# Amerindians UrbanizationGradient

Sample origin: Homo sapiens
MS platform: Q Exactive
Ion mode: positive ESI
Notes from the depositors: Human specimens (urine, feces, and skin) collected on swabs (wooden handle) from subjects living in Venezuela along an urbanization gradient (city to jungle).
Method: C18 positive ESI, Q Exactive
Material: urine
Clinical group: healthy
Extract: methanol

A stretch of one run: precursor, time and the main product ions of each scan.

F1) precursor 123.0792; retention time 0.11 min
         m/z    intensità
-------------------------
     79.0545           13
     82.0528          100
     83.0561            2
     95.0493           10
    105.0337           16
    106.0370            3
    123.0796            2

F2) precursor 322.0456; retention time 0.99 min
         m/z    intensità
-------------------------
     56.9653            5
     84.9599          100
     85.0286            4
     98.0602            5
    102.9704           19
    120.9809            8
    121.0288            4
    138.0915            4
    146.0603           39
    214.0141            3
    226.0387            4
    238.0140           14
    242.0087            3
    253.0240            5
    256.0242           24
    270.0283            8
    271.0350           79
    281.0193           18
    289.0453           84
    299.0296           91
    300.0199           16
    317.0405           38

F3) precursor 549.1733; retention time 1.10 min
         m/z    intensità
-------------------------
    105.0337           13
    144.0810            3
    146.0602           18
    148.1123            3
    159.0918            4
    162.0552            3
    175.1232            4
    180.0659            5
    181.0723            7
    188.0708          100
    189.0744            5
    194.0818            2
    205.0975           27
    215.0238            3
    254.0334            3
    270.0286            3

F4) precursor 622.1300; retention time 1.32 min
         m/z    intensità
-------------------------
    105.0337           10
    151.0392           14
    192.0332           25
    210.0441           68
    228.0544           13
    236.0233           57
    241.0260           10
    254.0337          100
    256.0493           42
    274.0601           11
    282.0280           21
    300.0386           53
    324.0539           11
    327.1017           13
    342.0657           12
    358.0850           24
    368.0446           44
    397.0710           33
    399.0856            8
    415.0817           14
    443.0764           83
    461.0872           29

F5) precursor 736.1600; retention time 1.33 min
         m/z    intensità
-------------------------
    192.0334           17
    210.0441           54
    218.0116            5
    228.0549           10
    236.0233           66
    237.0267            6
    254.0337          100
    255.0371            7
    272.0443            6
    278.0331           12
    296.0431            4
    306.0282            4
    327.1018           14
    334.0240            6
    353.0818            4
    380.0548            3
    381.0780            9
    394.0463            6
    397.0711           40
    398.0753            5
    399.0876            9
    415.0818           14

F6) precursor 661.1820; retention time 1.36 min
         m/z    intensità
-------------------------
     97.9913            4
    116.0020            7
    134.0126            5
    142.0176            5
    160.0284            8
    188.0382            3
    192.0333            7
    206.0491           14
    210.0437            3
    218.0492            4
    224.0597            4
    259.0754          100
    260.0591            9
    260.0798            3
    277.0858           62
    278.0691            2
    321.0759            9
    339.0869            2
    438.1340           11
    482.1239           35
    483.1281            3

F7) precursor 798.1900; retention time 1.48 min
         m/z    intensità
-------------------------
     97.9914            2
    116.0019            3
    134.0124            3
    188.0382            2
    206.0490            9
    224.0598            3
    259.0754          100
    260.0588            8
    260.0797            4
    277.0858           68
    278.0941            3
    303.0653            3
    321.0759           25
    339.0873            8
    410.1392            5
    454.1290           37
    455.1321            4
    534.0854           13

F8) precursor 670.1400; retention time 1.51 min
         m/z    intensità
-------------------------
     97.9914            5
    116.0020            7
    130.0499            3
    134.0126            6
    188.0381            5
    203.0342            4
    206.0491           17
    218.0493            4
    224.0597            5
    248.0599            3
    259.0754          100
    260.0593           11
    260.0798            3
    277.0858           64
    303.0644            5
    321.0758           38
    339.0869           12
    373.0382            2
    482.1239            5
    491.0800           26
    492.0840            2
    509.0906            4

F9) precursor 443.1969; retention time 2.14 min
         m/z    intensità
-------------------------
    145.0174            4
    163.0279            4
    171.0330            5
    189.0436           14
    207.0542            6
    241.0748           27
    259.0854          100
    260.0886            5
    267.1204            3
    277.0956            7
    282.1011            2
    443.1958           31

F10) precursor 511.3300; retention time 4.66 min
         m/z    intensità
-------------------------
     67.0546           46
     69.0703           67
     81.0701          100
     83.0857           53
     93.0700           57
     95.0856           80
     97.1012           50
     99.0806           42
    107.0857           45
    109.1013           41
    119.0855           53
    121.1014           42
    131.0858           51
    133.1011           45
    145.1013           58
    147.1169           43
    159.1173           43
    161.1328           39
    162.1130           39
    171.1173           54
    217.1230           76
    335.2207           56

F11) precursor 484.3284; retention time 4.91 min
         m/z    intensità
-------------------------
     81.0702           93
     93.0701           93
     95.0857           71
    107.0857           64
    109.1014           53
    119.0856           52
    121.1013           42
    131.0856           46
    133.1011           75
    135.1169           47
    147.1169           44
    159.1167           41
    161.1323           48
    191.1064           55
    193.1222           43
    217.1233           49
    221.1541           48
    377.2475           47
    395.2574           62
    413.2680          100
    431.2781           83
    449.2908           52

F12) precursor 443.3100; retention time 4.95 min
         m/z    intensità
-------------------------
     67.0547           45
     69.0703           56
     81.0701           99
     93.0700           74
     95.0856           95
     99.0805           70
    107.0856           69
    109.1013           66
    119.0861           51
    121.1014           54
    133.1014          100
    145.1011           40
    151.1119           58
    159.1171           40
    161.1325           44
    175.1485           42
    221.1536           71
    353.2482           58
    371.2585           70
    389.2694           99
    407.2835           66
    443.3152           55
